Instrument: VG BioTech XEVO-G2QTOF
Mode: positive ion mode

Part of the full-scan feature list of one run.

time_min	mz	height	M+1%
0.73	68.984	5.3e1	-
0.96	382.080	3.1e2	-
1.08	162.017	3.8e1	-
1.09	162.026	3.1e1	-
1.11	84.043	3.7e1	-
1.12	308.088	1.4e2	-
1.13	179.054	7.0e1	-
1.18	179.050	9.4e1	-
1.37	142.033	6.0e1	-
1.37	84.046	6.1e1	-
1.38	116.015	8.1e1	-
1.38	179.047	5.1e2	-
1.39	144.006	9.1e1	-
1.39	233.060	1.8e2	-
1.39	116.019	8.3e1	-
1.40	76.021	1.3e2	-
1.40	180.050	5.4e1	-
1.41	162.021	2.2e2	-
1.42	308.091	3.3e2	-
1.75	165.055	1.0e2	-
1.86	86.090	5.2e1	-
1.88	132.097	1.6e2	-
1.88	86.096	3.7e2	-
1.89	132.103	1.0e2	-
2.15	135.043	2.9e2	-
2.16	120.081	4.4e1	-
2.18	163.038	6.2e2	-
2.19	145.029	2.8e2	-
2.19	89.038	1.6e2	-
2.27	121.081	1.1e2	-
2.27	103.051	8.3e1	-
2.28	103.055	8.6e1	-
2.28	107.046	4.3e1	-
2.28	120.080	1.5e3	10
2.28	77.036	4.4e1	-
2.28	93.067	2.7e1	-
2.29	166.085	3.1e2	-
2.30	166.080	1.2e2	-
2.41	90.056	8.2e1	-
2.44	117.030	3.9e1	-
